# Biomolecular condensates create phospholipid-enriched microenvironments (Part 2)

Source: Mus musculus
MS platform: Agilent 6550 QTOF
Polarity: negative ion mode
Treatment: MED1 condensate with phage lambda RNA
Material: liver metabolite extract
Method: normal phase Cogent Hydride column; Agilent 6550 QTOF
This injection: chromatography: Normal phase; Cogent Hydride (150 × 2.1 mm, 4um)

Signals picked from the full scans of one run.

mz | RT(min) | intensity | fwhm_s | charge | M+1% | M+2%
564.918 | 9.33 | 1.3e4 | 4 | - | - | -
430.835 | 9.33 | 1.3e4 | 11 | - | - | -
165.020 | 9.33 | 1.2e4 | 32 | - | - | -
371.868 | 9.33 | 1.2e4 | 13 | - | - | -
372.867 | 9.33 | 1.1e4 | 11 | - | - | -
403.006 | 9.33 | 1.1e4 | 7 | - | - | -
980.020 | 9.33 | 9.9e3 | 23 | - | - | -
195.051 | 9.33 | 9.7e3 | 13 | - | - | -
374.992 | 9.33 | 9.7e3 | 6 | - | - | -
337.051 | 9.33 | 9.2e3 | 10 | - | - | -
196.986 | 9.33 | 7.3e3 | 9 | - | - | -
168.991 | 9.35 | 2.6e4 | 96 | - | - | -
175.995 | 9.35 | 2.0e4 | 9 | - | - | -
176.998 | 9.35 | 1.8e4 | 30 | - | - | -
711.006 | 9.35 | 1.1e4 | 5 | - | - | -
709.007 | 9.35 | 1.1e4 | 5 | - | - | -
392.951 | 9.35 | 9.7e3 | 4 | - | - | -
491.007 | 9.35 | 8.3e3 | 16 | - | - | -
351.104 | 9.36 | 2.3e4 | 9 | - | - | -
191.021 | 9.36 | 2.2e4 | 15 | - | - | -
645.085 | 9.36 | 2.2e4 | 12 | - | - | -
822.133 | 9.36 | 1.2e4 | 5 | - | - | -
136.992 | 9.36 | 1.2e4 | 30 | - | - | -
267.011 | 9.36 | 1.1e4 | 28 | - | - | -
707.009 | 9.36 | 1.0e4 | 10 | - | - | -
210.005 | 9.36 | 9.2e3 | 11 | - | - | -
269.249 | 9.36 | 8.7e3 | 8 | - | - | -
97.960 | 9.38 | 2.4e4 | 36 | - | - | -
157.000 | 9.38 | 1.8e4 | 34 | - | - | -
647.078 | 9.38 | 1.4e4 | 7 | - | - | -
649.069 | 9.38 | 1.2e4 | 7 | - | - | -
147.030 | 9.38 | 8.5e3 | 7 | - | - | -
703.009 | 9.39 | 1.7e4 | 12 | - | - | -
705.008 | 9.39 | 1.3e4 | 11 | - | - | -
469.016 | 9.39 | 1.2e4 | 6 | - | - | -
142.995 | 9.39 | 9.6e3 | 22 | - | - | -
451.015 | 9.39 | 8.4e3 | 11 | - | - | -
284.943 | 9.39 | 7.8e3 | 8 | - | - | -
467.027 | 9.41 | 4.1e4 | 35 | 1 | 50 | -
566.093 | 9.41 | 2.3e4 | 12 | - | - | -
266.931 | 9.41 | 1.5e4 | 28 | - | - | -
435.083 | 9.41 | 1.2e4 | 30 | - | - | -
374.899 | 9.41 | 1.1e4 | 22 | - | - | -
318.007 | 9.41 | 9.2e3 | 9 | - | - | -
568.049 | 9.41 | 8.5e3 | 4 | - | - | -
308.099 | 9.43 | 3.8e4 | 19 | - | - | -
449.017 | 9.43 | 3.5e4 | 36 | - | - | -
254.913 | 9.43 | 3.4e4 | 31 | - | - | -
253.915 | 9.43 | 3.2e4 | 31 | - | - | -
156.928 | 9.43 | 2.5e4 | 35 | - | - | -
330.894 | 9.43 | 2.3e4 | 29 | - | - | -
192.912 | 9.43 | 1.2e4 | 28 | - | - | -
441.004 | 9.43 | 1.0e4 | 21 | - | - | -
545.011 | 9.43 | 8.6e3 | 10 | - | - | -
173.500 | 9.44 | 3.3e4 | 17 | - | - | -
272.055 | 9.44 | 1.4e4 | 7 | - | - | -
987.097 | 9.44 | 9.8e3 | 8 | - | - | -
305.001 | 9.44 | 9.3e3 | 14 | - | - | -
699.009 | 9.46 | 3.3e4 | 12 | 1 | 36 | 74
610.075 | 9.46 | 2.0e4 | 13 | - | - | -
1045.021 | 9.46 | 1.8e4 | 8 | - | - | -
196.904 | 9.46 | 1.6e4 | 31 | - | - | -
1043.025 | 9.46 | 1.4e4 | 6 | - | - | -
732.975 | 9.46 | 1.2e4 | 10 | - | - | -
426.988 | 9.46 | 1.1e4 | 11 | - | - | -
1047.020 | 9.46 | 1.1e4 | 6 | - | - | -
319.004 | 9.46 | 1.0e4 | 6 | - | - | -
612.069 | 9.46 | 9.8e3 | 5 | - | - | -
259.130 | 9.48 | 1.4e4 | 7 | - | - | -
718.999 | 9.48 | 1.0e4 | 10 | - | - | -
417.009 | 9.48 | 1.0e4 | 24 | - | - | -
523.000 | 9.48 | 1.0e4 | 7 | - | - | -
302.009 | 9.48 | 9.9e3 | 28 | - | - | -
304.064 | 9.49 | 2.0e4 | 6 | - | - | -
320.991 | 9.49 | 1.1e4 | 14 | - | - | -
368.991 | 9.51 | 4.0e4 | 15 | - | - | -
94.981 | 9.51 | 3.0e4 | 98 | - | - | -
370.985 | 9.51 | 1.8e4 | 17 | - | - | -
326.992 | 9.51 | 1.6e4 | 39 | - | - | -
717.000 | 9.51 | 1.4e4 | 13 | - | - | -
424.988 | 9.51 | 1.3e4 | 13 | - | - | -
158.939 | 9.51 | 1.3e4 | 32 | - | - | -
296.922 | 9.51 | 1.1e4 | 21 | - | - | -
643.024 | 9.51 | 9.6e3 | 13 | - | - | -
195.906 | 9.53 | 3.4e4 | 79 | - | - | -
174.498 | 9.53 | 1.9e4 | 14 | - | - | -
607.133 | 9.53 | 1.8e4 | 27 | - | - | -
520.974 | 9.53 | 1.3e4 | 8 | - | - | -
734.971 | 9.53 | 1.1e4 | 9 | - | - | -
114.934 | 9.53 | 1.1e4 | 23 | - | - | -
386.957 | 9.54 | 2.4e4 | 18 | - | - | -
632.087 | 9.54 | 1.8e4 | 14 | - | - | -
275.052 | 9.54 | 1.6e4 | 15 | - | - | -
604.065 | 9.54 | 1.4e4 | 30 | - | - | -
230.991 | 9.54 | 1.3e4 | 11 | - | - | -
272.925 | 9.54 | 1.2e4 | 26 | - | - | -
305.007 | 9.54 | 1.2e4 | 5 | - | - | -
528.958 | 9.54 | 1.1e4 | 10 | - | - | -
290.010 | 9.54 | 1.0e4 | 8 | - | - | -
363.005 | 9.54 | 1.0e4 | 5 | - | - | -
566.043 | 9.54 | 9.1e3 | 6 | - | - | -
154.949 | 9.56 | 4.5e4 | 59 | - | - | -
342.003 | 9.56 | 4.2e4 | 23 | - | - | -
330.094 | 9.56 | 1.9e4 | 7 | - | - | -
252.015 | 9.56 | 1.7e4 | 42 | - | - | -
447.033 | 9.56 | 1.4e4 | 9 | - | - | -
238.983 | 9.56 | 1.3e4 | 37 | - | - | -
413.019 | 9.56 | 1.1e4 | 15 | - | - | -
542.952 | 9.58 | 3.9e4 | 14 | 1 | 28 | 53
235.046 | 9.58 | 3.1e4 | 9 | - | - | -
331.072 | 9.58 | 2.2e4 | 6 | - | - | -
247.058 | 9.58 | 2.1e4 | 11 | - | - | -
202.946 | 9.58 | 1.5e4 | 29 | - | - | -
349.920 | 9.58 | 1.3e4 | 10 | - | - | -
367.005 | 9.58 | 1.2e4 | 26 | - | - | -
329.038 | 9.59 | 3.4e4 | 13 | - | - | -
173.959 | 9.59 | 3.3e4 | 30 | - | - | -
306.962 | 9.59 | 2.3e4 | 41 | - | - | -
258.922 | 9.59 | 1.8e4 | 14 | - | - | -
338.008 | 9.59 | 1.8e4 | 26 | - | - | -
335.902 | 9.59 | 1.7e4 | 10 | - | - | -
370.061 | 9.59 | 1.7e4 | 30 | - | - | -
234.994 | 9.59 | 1.6e4 | 38 | - | - | -
324.918 | 9.59 | 1.6e4 | 14 | - | - | -
272.884 | 9.59 | 1.6e4 | 27 | - | - | -
661.066 | 9.59 | 1.3e4 | 16 | - | - | -
235.923 | 9.59 | 1.3e4 | 30 | - | - | -
131.041 | 9.59 | 1.2e4 | 10 | - | - | -
350.915 | 9.61 | 3.9e4 | 11 | 1 | 31 | -
333.038 | 9.61 | 3.2e4 | 31 | - | - | -
243.088 | 9.61 | 2.8e4 | 6 | - | - | -
430.836 | 9.61 | 2.6e4 | 9 | - | - | -
293.177 | 9.61 | 2.1e4 | 33 | - | - | -
352.858 | 9.61 | 2.0e4 | 11 | - | - | -
260.957 | 9.61 | 2.0e4 | 40 | - | - | -
352.053 | 9.61 | 1.9e4 | 29 | - | - | -
331.024 | 9.61 | 1.4e4 | 9 | - | - | -
343.005 | 9.61 | 1.2e4 | 27 | - | - | -
295.890 | 9.61 | 1.1e4 | 5 | - | - | -
408.998 | 9.61 | 1.1e4 | 30 | - | - | -
247.941 | 9.63 | 2.8e4 | 46 | - | - | -
176.057 | 9.63 | 2.1e4 | 31 | - | - | -
474.842 | 9.63 | 1.9e4 | 5 | - | - | -
306.908 | 9.63 | 1.8e4 | 32 | - | - | -
373.009 | 9.63 | 1.6e4 | 34 | - | - | -
396.866 | 9.63 | 1.5e4 | 7 | - | - | -
227.041 | 9.63 | 1.3e4 | 33 | - | - | -
370.000 | 9.63 | 1.3e4 | 15 | - | - | -
412.825 | 9.63 | 1.2e4 | 6 | - | - | -
157.062 | 9.64 | 3.1e4 | 10 | - | - | -
294.987 | 9.64 | 1.5e4 | 27 | - | - | -
119.035 | 9.66 | 1.3e4 | 32 | - | - | -
513.115 | 9.69 | 3.0e4 | 4 | - | - | -
359.039 | 9.69 | 2.6e4 | 4 | - | - | -
348.088 | 9.71 | 3.3e4 | 6 | - | - | -
290.115 | 9.72 | 3.9e4 | 9 | - | - | -
303.192 | 9.72 | 3.1e4 | 10 | - | - | -
274.077 | 9.72 | 2.7e4 | 13 | - | - | -
961.170 | 9.74 | 2.2e4 | 10 | - | - | -
366.044 | 9.79 | 4.5e4 | 8 | - | - | -
288.066 | 9.79 | 3.4e4 | 7 | - | - | -
205.036 | 9.79 | 3.3e4 | 7 | - | - | -
194.990 | 9.81 | 1.8e4 | 7 | - | - | -
651.114 | 9.82 | 3.7e4 | 9 | - | - | -
635.142 | 9.82 | 3.4e4 | 10 | - | - | -
659.080 | 9.82 | 2.4e4 | 11 | - | - | -
328.058 | 9.82 | 2.3e4 | 9 | - | - | -
189.041 | 9.82 | 1.8e4 | 5 | - | - | -
171.074 | 9.84 | 1.8e4 | 6 | - | - | -
276.994 | 9.84 | 1.3e4 | 4 | - | - | -
294.890 | 9.86 | 3.2e4 | 5 | - | - | -
488.028 | 9.86 | 2.3e4 | 5 | - | - | -
247.941 | 9.86 | 2.0e4 | 5 | - | - | -
293.892 | 9.87 | 3.7e4 | 13 | - | - | -
173.006 | 9.87 | 3.7e4 | 9 | - | - | -
502.929 | 9.87 | 2.9e4 | 5 | - | - | -
250.988 | 9.87 | 2.8e4 | 5 | - | - | -
339.047 | 9.87 | 2.5e4 | 6 | - | - | -
345.001 | 9.87 | 2.5e4 | 7 | - | - | -
175.938 | 9.87 | 2.4e4 | 12 | - | - | -
311.902 | 9.87 | 2.4e4 | 4 | - | - | -
312.900 | 9.87 | 2.2e4 | 4 | - | - | -
156.003 | 9.87 | 1.9e4 | 7 | - | - | -
322.035 | 9.87 | 1.7e4 | 5 | - | - | -
117.928 | 9.87 | 1.5e4 | 4 | - | - | -
169.018 | 9.89 | 4.3e4 | 117 | - | - | -
252.915 | 9.89 | 4.2e4 | 13 | - | - | -
359.038 | 9.89 | 3.4e4 | 5 | - | - | -
176.935 | 9.89 | 3.3e4 | 12 | - | - | -
185.057 | 9.89 | 2.2e4 | 4 | - | - | -
102.056 | 9.92 | 4.2e4 | 6 | - | - | -
195.906 | 9.92 | 2.2e4 | 12 | - | - | -
447.036 | 9.94 | 2.9e4 | 7 | - | - | -
294.091 | 9.96 | 4.5e4 | 10 | - | - | -
289.278 | 9.96 | 4.2e4 | 8 | - | - | -
329.039 | 9.96 | 3.4e4 | 8 | - | - | -
621.134 | 9.96 | 3.2e4 | 5 | - | - | -
313.065 | 9.96 | 2.9e4 | 8 | - | - | -
271.057 | 9.97 | 3.4e4 | 4 | - | - | -
435.069 | 9.97 | 3.2e4 | 6 | - | - | -
104.036 | 9.99 | 3.9e4 | 5 | - | - | -
123.044 | 9.99 | 3.8e4 | 8 | - | - | -
620.149 | 10.01 | 3.7e4 | 17 | - | - | -
638.109 | 10.06 | 3.9e4 | 9 | - | - | -
144.547 | 10.06 | 2.8e4 | 5 | - | - | -
619.162 | 10.07 | 4.5e4 | 7 | - | - | -
202.120 | 10.07 | 4.0e4 | 9 | - | - | -
603.188 | 10.09 | 4.6e4 | 7 | - | - | -
272.089 | 10.09 | 3.4e4 | 12 | - | - | -
1034.992 | 10.09 | 2.5e4 | 12 | - | - | -
288.122 | 10.14 | 4.4e4 | 6 | - | - | -
634.127 | 10.15 | 4.3e4 | 5 | - | - | -
314.996 | 10.15 | 4.1e4 | 4 | - | - | -
203.068 | 10.15 | 3.4e4 | 5 | - | - | -
184.028 | 10.15 | 3.1e4 | 4 | - | - | -
190.036 | 10.17 | 2.5e4 | 4 | - | - | -
283.264 | 10.17 | 2.3e4 | 4 | - | - | -
252.915 | 10.19 | 3.1e4 | 6 | - | - | -
154.948 | 10.19 | 2.5e4 | 5 | - | - | -
341.003 | 10.19 | 2.3e4 | 5 | - | - | -
171.500 | 10.21 | 4.1e4 | 4 | - | - | -
310.902 | 10.21 | 3.1e4 | 4 | - | - | -
234.922 | 10.21 | 2.8e4 | 6 | - | - | -
316.043 | 10.21 | 2.3e4 | 4 | - | - | -
94.981 | 10.21 | 2.3e4 | 4 | - | - | -
418.965 | 10.22 | 4.0e4 | 5 | - | - | -
416.967 | 10.22 | 2.8e4 | 4 | - | - | -
145.540 | 10.25 | 3.2e4 | 4 | - | - | -
621.130 | 10.27 | 4.3e4 | 8 | - | - | -
605.156 | 10.29 | 4.3e4 | 7 | - | - | -
579.027 | 10.37 | 3.0e4 | 5 | - | - | -
203.104 | 10.47 | 3.7e4 | 16 | - | - | -
335.047 | 10.62 | 3.6e4 | 6 | - | - | -
343.998 | 10.62 | 3.2e4 | 4 | - | - | -
145.540 | 10.63 | 3.3e4 | 7 | - | - | -
100.934 | 10.65 | 3.4e4 | 9 | - | - | -
622.125 | 10.87 | 3.7e4 | 10 | - | - | -
164.012 | 10.88 | 4.5e4 | 11 | - | - | -
238.892 | 10.88 | 3.4e4 | 23 | - | - | -
159.114 | 10.98 | 3.5e4 | 19 | - | - | -
445.033 | 11.16 | 4.4e4 | 10 | - | - | -
289.035 | 11.18 | 3.0e4 | 6 | - | - | -
100.934 | 11.35 | 3.1e4 | 12 | - | - | -
477.076 | 11.36 | 3.3e4 | 4 | - | - | -
145.540 | 11.43 | 3.1e4 | 26 | - | - | -
203.104 | 11.46 | 2.8e4 | 8 | - | - | -
431.017 | 11.49 | 3.6e4 | 10 | - | - | -
335.047 | 11.56 | 3.1e4 | 17 | - | - | -
158.993 | 11.66 | 4.0e4 | 44 | - | - | -
299.912 | 11.66 | 2.5e4 | 6 | - | - | -
141.017 | 11.68 | 3.6e4 | 8 | - | - | -
292.942 | 11.68 | 3.4e4 | 8 | - | - | -
144.991 | 11.68 | 2.7e4 | 37 | - | - | -
192.962 | 11.69 | 4.1e4 | 29 | - | - | -
259.022 | 11.71 | 2.7e4 | 11 | - | - | -
276.875 | 11.71 | 2.6e4 | 5 | - | - | -
224.948 | 11.73 | 3.2e4 | 32 | - | - | -
263.910 | 11.78 | 2.4e4 | 12 | - | - | -
406.842 | 11.78 | 2.1e4 | 7 | - | - | -
522.783 | 11.78 | 1.9e4 | 8 | - | - | -
562.799 | 11.79 | 3.2e4 | 19 | - | - | -
563.798 | 11.79 | 2.1e4 | 13 | - | - | -
424.855 | 11.81 | 3.6e4 | 19 | - | - | -
102.975 | 11.81 | 3.4e4 | 16 | - | - | -
442.810 | 11.81 | 3.3e4 | 15 | - | - | -
404.847 | 11.81 | 2.7e4 | 11 | - | - | -
321.881 | 11.83 | 4.4e4 | 17 | - | - | -
380.848 | 11.83 | 4.3e4 | 21 | - | - | -
566.791 | 11.83 | 3.1e4 | 15 | - | - | -
440.814 | 11.83 | 2.2e4 | 13 | - | - | -
724.740 | 11.83 | 1.9e4 | 9 | - | - | -
298.879 | 11.84 | 2.7e4 | 17 | - | - | -
426.851 | 11.84 | 2.5e4 | 15 | - | - | -
323.876 | 11.84 | 2.1e4 | 12 | - | - | -
246.947 | 11.84 | 2.0e4 | 19 | - | - | -
378.852 | 11.86 | 3.8e4 | 26 | - | - | -
366.884 | 11.86 | 2.1e4 | 10 | - | - | -
518.792 | 11.86 | 1.5e4 | 8 | - | - | -
622.766 | 11.88 | 2.1e4 | 15 | - | - | -
644.768 | 11.88 | 1.7e4 | 9 | - | - | -
913.212 | 11.89 | 3.3e4 | 45 | - | - | -
241.908 | 11.89 | 3.0e4 | 23 | - | - | -
422.860 | 11.89 | 2.3e4 | 16 | - | - | -
642.772 | 11.89 | 2.1e4 | 16 | - | - | -
640.777 | 11.89 | 1.8e4 | 12 | - | - | -
226.944 | 11.91 | 2.6e4 | 24 | - | - | -
346.878 | 11.91 | 2.1e4 | 15 | - | - | -
624.762 | 11.91 | 1.9e4 | 14 | - | - | -
322.931 | 11.91 | 1.4e4 | 7 | - | - | -
285.915 | 11.93 | 2.8e4 | 24 | - | - | -
68.995 | 11.93 | 1.5e4 | 11 | - | - | -
239.912 | 11.94 | 1.6e4 | 8 | - | - | -
376.856 | 11.96 | 3.1e4 | 26 | - | - | -
275.125 | 11.97 | 2.4e4 | 4 | - | - | -
481.830 | 11.97 | 2.1e4 | 17 | - | - | -
255.233 | 11.97 | 1.7e4 | 15 | - | - | -
283.919 | 11.99 | 2.5e4 | 25 | - | - | -
282.919 | 12.02 | 3.9e4 | 38 | - | - | -
344.882 | 12.02 | 3.6e4 | 30 | - | - | -
154.062 | 12.04 | 4.3e4 | 8 | - | - | -
480.831 | 12.04 | 4.1e4 | 26 | - | - | -
162.984 | 12.16 | 2.8e4 | 43 | - | - | -
85.008 | 12.27 | 2.6e4 | 19 | - | - | -
222.953 | 12.42 | 3.0e4 | 35 | - | - | -
142.980 | 12.44 | 3.6e4 | 70 | - | - | -
130.944 | 12.65 | 3.4e4 | 84 | - | - | -
214.966 | 12.75 | 2.7e4 | 13 | - | - | -
392.011 | 12.80 | 3.5e4 | 88 | - | - | -
352.053 | 12.88 | 3.9e4 | 177 | - | - | -
289.551 | 12.93 | 2.8e4 | 9 | - | - | -
370.063 | 13.31 | 3.1e4 | 99 | - | - | -
123.044 | 13.53 | 2.6e4 | 12 | - | - | -
343.996 | 14.11 | 2.6e4 | 14 | - | - | -
123.043 | 14.12 | 2.8e4 | 23 | - | - | -
340.001 | 14.36 | 4.5e4 | 374 | - | - | -
194.906 | 14.54 | 4.1e4 | 299 | - | - | -
123.044 | 14.69 | 3.0e4 | 13 | - | - | -
292.892 | 15.07 | 2.6e4 | 8 | - | - | -
273.590 | 15.28 | 3.3e4 | 6 | - | - | -
840.277 | 15.28 | 2.8e4 | 5 | - | - | -
242.081 | 15.28 | 2.8e4 | 4 | - | - | -
352.052 | 15.43 | 2.6e4 | 8 | - | - | -
123.044 | 15.83 | 2.8e4 | 8 | - | - | -
595.019 | 16.08 | 3.4e4 | 196 | - | - | -
203.104 | 16.09 | 2.7e4 | 12 | - | - | -
123.044 | 16.28 | 3.0e4 | 52 | - | - | -
483.883 | 16.36 | 2.5e4 | 8 | - | - | -
440.873 | 16.43 | 2.6e4 | 10 | - | - | -
288.951 | 16.54 | 3.3e4 | 250 | - | - | -
203.104 | 16.86 | 2.8e4 | 8 | - | - | -
607.132 | 17.00 | 4.0e4 | 316 | - | - | -
637.089 | 17.68 | 4.1e4 | 39 | - | - | -
347.002 | 17.71 | 3.1e4 | 28 | - | - | -
200.990 | 17.81 | 2.8e4 | 18 | - | - | -
588.854 | 18.21 | 3.0e4 | 53 | - | - | -
288.951 | 18.51 | 2.7e4 | 28 | - | - | -
357.030 | 18.86 | 3.0e4 | 54 | - | - | -
257.925 | 18.92 | 2.6e4 | 15 | - | - | -
289.625 | 19.09 | 2.4e4 | 14 | - | - | -
123.013 | 19.24 | 3.1e4 | 427 | - | - | -
76.970 | 19.30 | 3.4e4 | 515 | - | - | -
194.906 | 19.39 | 2.7e4 | 51 | - | - | -
174.955 | 19.40 | 2.5e4 | 7 | - | - | -
145.540 | 19.43 | 3.1e4 | 175 | - | - | -
289.441 | 19.85 | 3.5e4 | 7 | - | - | -
194.906 | 19.93 | 2.7e4 | 20 | - | - | -
491.045 | 20.36 | 3.8e4 | 186 | - | - | -
289.565 | 20.43 | 2.7e4 | 11 | - | - | -
194.906 | 21.42 | 3.1e4 | 203 | - | - | -
289.951 | 22.13 | 2.0e4 | 7 | - | - | -
289.951 | 22.38 | 2.0e4 | 124 | - | - | -
136.992 | 22.73 | 1.8e4 | 115 | - | - | -
375.396 | 22.74 | 1.8e4 | 69 | - | - | -
291.948 | 22.74 | 1.3e4 | 83 | - | - | -
395.870 | 22.76 | 1.6e4 | 11 | - | - | -
426.884 | 22.76 | 1.6e4 | 24 | - | - | -
157.001 | 22.78 | 1.7e4 | 106 | - | - | -
287.955 | 22.79 | 1.7e4 | 95 | - | - | -
592.850 | 22.79 | 1.3e4 | 62 | - | - | -
426.896 | 22.79 | 1.3e4 | 8 | - | - | -
770.806 | 22.81 | 2.1e4 | 79 | - | - | -
366.890 | 22.81 | 1.4e4 | 68 | - | - | -
649.823 | 22.83 | 2.1e4 | 82 | - | - | -
616.879 | 22.83 | 1.3e4 | 80 | - | - | -
492.369 | 22.84 | 1.7e4 | 62 | - | - | -
438.882 | 22.84 | 1.7e4 | 82 | - | - | -
531.357 | 22.84 | 1.4e4 | 56 | - | - | -
261.919 | 22.84 | 1.3e4 | 75 | - | - | -
168.964 | 22.86 | 3.3e4 | 182 | - | - | -
187.974 | 22.86 | 3.1e4 | 150 | - | - | -
479.872 | 22.86 | 1.8e4 | 62 | 2 | 72 | -
559.865 | 22.86 | 1.6e4 | 81 | - | - | -
370.869 | 22.86 | 1.6e4 | 84 | - | - | -
657.335 | 22.86 | 1.3e4 | 64 | - | - | -
606.348 | 22.86 | 1.1e4 | 42 | - | - | -
689.835 | 22.86 | 1.1e4 | 54 | - | - | -
540.860 | 22.86 | 9.1e3 | 24 | - | - | -
378.913 | 22.88 | 4.6e4 | 159 | - | - | -
648.823 | 22.88 | 3.8e4 | 129 | - | - | -
293.892 | 22.88 | 3.8e4 | 171 | - | - | -
366.928 | 22.88 | 2.8e4 | 107 | - | - | -
694.827 | 22.88 | 2.6e4 | 100 | - | - | -
606.862 | 22.88 | 2.3e4 | 90 | - | - | -
614.852 | 22.88 | 1.7e4 | 85 | - | - | -
605.348 | 22.88 | 1.6e4 | 63 | - | - | -
554.360 | 22.88 | 1.2e4 | 56 | - | - | -
595.844 | 22.88 | 1.0e4 | 49 | 2 | 96 | -
673.824 | 22.88 | 1.0e4 | 44 | - | - | -
635.332 | 22.88 | 9.4e3 | 15 | 2 | 114 | -
647.826 | 22.89 | 3.4e4 | 111 | - | - | -
353.910 | 22.89 | 2.3e4 | 103 | - | - | -
363.896 | 22.89 | 2.1e4 | 89 | - | - | -
465.873 | 22.89 | 1.6e4 | 84 | - | - | -
662.837 | 22.89 | 1.4e4 | 77 | - | - | -
493.369 | 22.89 | 1.1e4 | 35 | - | - | -
470.366 | 22.89 | 9.5e3 | 20 | - | - | -
656.337 | 22.89 | 9.0e3 | 23 | - | - | -
419.378 | 22.89 | 8.4e3 | 25 | - | - | -
213.970 | 22.89 | 8.4e3 | 20 | - | - | -
603.868 | 22.91 | 2.7e4 | 104 | - | - | -
